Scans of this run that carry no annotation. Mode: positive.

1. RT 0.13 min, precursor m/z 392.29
- 148.993 (100)
- 166.949 (25)
- 278.895 (18)
- 149.997 (5)

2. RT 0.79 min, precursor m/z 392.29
- 149.020 (100)
- 166.968 (23)
- 278.983 (16)
- 150.019 (6)
- 260.324 (3)

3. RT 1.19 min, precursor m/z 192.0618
- 149.919 (100)
- 150.967 (45)
- 145.042 (29)
- 146.074 (3)
- 85.104 (2)

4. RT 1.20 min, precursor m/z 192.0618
- 149.952 (100)
- 150.948 (71)
- 144.987 (37)
- 146.038 (5)
- 155.851 (3)
- 136.008 (2)
- 155.070 (2)

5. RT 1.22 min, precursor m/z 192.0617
- 150.910 (100)
- 149.967 (96)
- 145.009 (30)
- 145.962 (6)
- 156.128 (2)
- 148.935 (2)
- 119.131 (2)
- 85.002 (2)

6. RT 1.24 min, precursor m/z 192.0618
- 149.932 (100)
- 150.952 (98)
- 144.989 (20)
- 151.868 (7)
- 145.981 (4)
- 154.870 (4)
- 147.173 (3)
- 135.910 (3)
- 85.111 (2)

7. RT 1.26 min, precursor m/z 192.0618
- 149.996 (100)
- 150.922 (92)
- 145.012 (18)
- 151.995 (17)
- 122.961 (12)
- 146.112 (7)
- 119.061 (3)
- 147.166 (3)
- 156.059 (2)
- 84.967 (2)
- 163.097 (2)

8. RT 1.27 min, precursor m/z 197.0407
- 150.960 (100)
- 154.915 (17)
- 155.975 (5)
- 83.116 (3)

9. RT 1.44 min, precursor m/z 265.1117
- 122.062 (100)
- 144.060 (55)
- 139.072 (28)
- 127.050 (10)
- 155.995 (3)

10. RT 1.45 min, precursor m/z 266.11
- 122.043 (100)
- 144.032 (57)
- 139.067 (26)
- 123.090 (10)
- 127.075 (9)
- 145.013 (5)
- 156.001 (3)

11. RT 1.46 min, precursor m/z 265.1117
- 122.072 (100)
- 144.043 (52)
- 139.046 (39)
- 127.093 (15)
- 155.962 (3)

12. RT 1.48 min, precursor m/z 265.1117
- 122.109 (100)
- 144.024 (57)
- 139.084 (54)
- 127.043 (16)
- 156.051 (2)

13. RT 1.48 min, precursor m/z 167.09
- 139.093 (100)
- 125.927 (43)
- 122.073 (25)
- 140.081 (6)

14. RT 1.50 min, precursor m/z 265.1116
- 122.074 (100)
- 139.038 (58)
- 144.015 (56)
- 127.093 (19)

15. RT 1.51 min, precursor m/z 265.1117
- 122.104 (100)
- 144.072 (58)
- 139.070 (58)
- 127.051 (19)
- 156.042 (3)
- 81.062 (2)

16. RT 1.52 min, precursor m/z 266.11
- 122.091 (100)
- 139.091 (64)
- 144.038 (57)
- 127.064 (22)
- 123.025 (10)
- 144.996 (6)
- 140.025 (4)

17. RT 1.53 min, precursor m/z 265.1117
- 122.071 (100)
- 139.066 (63)
- 144.061 (57)
- 127.114 (22)
- 155.979 (2)

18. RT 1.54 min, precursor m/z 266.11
- 122.032 (100)
- 139.052 (59)
- 144.023 (55)
- 127.061 (19)
- 123.077 (9)
- 144.998 (5)
- 140.066 (4)
- 156.027 (2)
- 128.029 (2)

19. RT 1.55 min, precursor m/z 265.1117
- 122.095 (100)
- 139.102 (68)
- 144.013 (57)
- 127.042 (23)
- 156.032 (2)

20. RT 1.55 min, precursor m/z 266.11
- 122.118 (100)
- 139.107 (67)
- 144.060 (55)
- 127.082 (22)
- 123.065 (10)
- 145.000 (4)
- 140.059 (4)
- 156.006 (3)

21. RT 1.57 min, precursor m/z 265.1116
- 122.085 (100)
- 139.086 (59)
- 144.094 (57)
- 127.074 (19)
- 155.933 (3)

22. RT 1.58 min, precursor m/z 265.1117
- 122.108 (100)
- 139.086 (67)
- 144.026 (58)
- 127.051 (23)

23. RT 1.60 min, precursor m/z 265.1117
- 139.065 (100)
- 122.111 (84)
- 144.056 (54)
- 127.077 (37)

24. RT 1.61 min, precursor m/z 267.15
- 237.094 (100)
- 239.104 (73)
- 122.105 (49)
- 209.054 (23)
- 139.127 (16)
- 124.112 (12)
- 238.135 (12)
- 123.072 (11)
- 221.171 (10)
- 222.090 (8)
- 144.066 (6)
- 240.124 (6)
- 140.080 (6)
- 204.152 (5)
- 145.072 (3)
- 192.067 (2)
- 128.042 (2)

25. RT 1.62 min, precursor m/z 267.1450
- 237.169 (100)
- 239.179 (71)
- 122.075 (48)
- 209.160 (21)
- 139.069 (13)
- 238.126 (12)
- 221.127 (11)
- 124.029 (10)
- 222.127 (9)
- 240.099 (8)
- 123.055 (8)
- 204.068 (5)
- 192.117 (4)
- 140.123 (4)
- 143.982 (3)
- 145.027 (2)

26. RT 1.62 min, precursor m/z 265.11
- 139.066 (100)
- 122.079 (64)
- 144.057 (38)
- 127.054 (36)

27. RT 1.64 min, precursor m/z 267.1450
- 237.057 (100)
- 239.112 (71)
- 122.086 (44)
- 209.080 (21)
- 139.074 (12)
- 238.114 (11)
- 221.167 (9)
- 124.100 (8)
- 222.062 (8)
- 240.117 (8)
- 123.068 (7)
- 204.146 (6)
- 140.078 (3)
- 210.147 (3)
- 192.147 (3)

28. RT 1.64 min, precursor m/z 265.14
- 139.061 (100)
- 122.091 (49)
- 127.061 (31)
- 144.027 (28)

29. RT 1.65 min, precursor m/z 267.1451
- 237.135 (100)
- 239.112 (74)
- 122.101 (49)
- 209.101 (22)
- 139.143 (12)
- 238.160 (11)
- 221.137 (10)
- 240.108 (9)
- 222.120 (9)
- 124.095 (8)
- 204.109 (7)
- 123.022 (7)
- 140.067 (4)
- 192.082 (2)
- 150.071 (2)
- 210.149 (2)
- 219.012 (2)

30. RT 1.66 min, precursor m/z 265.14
- 139.094 (100)
- 122.100 (56)
- 127.062 (33)
- 144.032 (33)

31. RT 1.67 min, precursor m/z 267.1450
- 237.061 (100)
- 239.082 (70)
- 122.082 (46)
- 209.072 (23)
- 238.103 (14)
- 139.036 (13)
- 221.159 (9)
- 222.115 (9)
- 124.096 (8)
- 123.071 (8)
- 240.110 (7)
- 204.115 (7)
- 140.077 (5)
- 128.074 (3)
- 210.109 (2)
- 150.088 (2)

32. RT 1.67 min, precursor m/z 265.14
- 139.046 (100)
- 122.048 (49)
- 127.088 (34)
- 144.006 (27)

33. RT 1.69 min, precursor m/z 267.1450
- 237.117 (100)
- 239.121 (74)
- 122.058 (45)
- 209.132 (23)
- 139.089 (15)
- 238.105 (12)
- 221.154 (10)
- 123.081 (9)
- 124.065 (9)
- 222.132 (8)
- 240.126 (8)
- 204.124 (5)
- 140.117 (5)
- 150.068 (3)
- 128.049 (2)
- 145.067 (2)
- 144.055 (2)
- 192.114 (2)

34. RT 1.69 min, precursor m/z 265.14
- 139.076 (100)
- 122.103 (48)
- 127.080 (33)
- 144.039 (27)

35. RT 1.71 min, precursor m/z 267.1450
- 237.106 (100)
- 239.112 (77)
- 122.094 (51)
- 209.136 (19)
- 139.108 (18)
- 238.115 (14)
- 123.070 (13)
- 124.124 (11)
- 221.077 (11)
- 140.042 (10)
- 222.135 (9)
- 240.140 (8)
- 204.083 (6)
- 128.095 (4)
- 144.027 (4)
- 145.101 (4)
- 127.109 (3)
- 210.102 (3)
- 219.132 (2)
- 150.110 (2)

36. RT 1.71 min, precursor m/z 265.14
- 139.069 (100)
- 122.073 (47)
- 127.065 (32)
- 144.005 (25)

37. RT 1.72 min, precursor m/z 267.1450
- 237.072 (100)
- 239.084 (75)
- 122.096 (57)
- 139.090 (23)
- 209.100 (21)
- 123.077 (18)
- 124.116 (15)
- 238.089 (14)
- 140.032 (14)
- 221.161 (10)
- 240.134 (8)
- 222.098 (8)
- 144.068 (6)
- 145.052 (5)
- 204.121 (5)
- 127.057 (5)
- 128.079 (5)
- 146.046 (3)
- 219.092 (3)
- 210.123 (3)
- 192.144 (3)
- 150.077 (2)

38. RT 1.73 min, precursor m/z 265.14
- 139.086 (100)
- 122.077 (47)
- 127.077 (35)
- 144.008 (28)

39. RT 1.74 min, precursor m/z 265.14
- 139.036 (100)
- 122.090 (43)
- 127.099 (34)
- 144.080 (25)

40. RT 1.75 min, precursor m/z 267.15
- 237.142 (100)
- 239.113 (76)
- 122.072 (60)
- 139.063 (30)
- 209.128 (23)
- 123.089 (22)
- 140.070 (20)
- 124.072 (18)
- 238.084 (13)
- 221.113 (10)
- 128.040 (9)
- 222.106 (8)
- 145.082 (8)
- 144.068 (7)
- 204.107 (6)
- 127.081 (6)
- 240.072 (6)
- 146.117 (4)
- 151.195 (3)
- 192.162 (3)
- 210.177 (2)
- 150.065 (2)

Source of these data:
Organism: Thalassiosira pseudonana
Mass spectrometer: Thermo Scientific LTQ FT Ultra
Preparation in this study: Extracts reconstituted in 90:10 water:acetonitrile; reverse-phase Synergi Fusion-RP column; LTQ FT Ultra, ESI positive, m/z 100-1000.
Study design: The study characterizes dissolved organic matter produced by the diatom Thalassiosira pseudonana using untargeted metabolomics. It profiles both intracellular (endo) and extracellular (exo) metabolites.
Method: reverse phase LC, LTQ FT Ultra, ESI positive
Extract: 90:10 water:acetonitrile
Project: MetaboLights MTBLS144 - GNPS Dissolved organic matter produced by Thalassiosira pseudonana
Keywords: Thalassiosira pseudonana
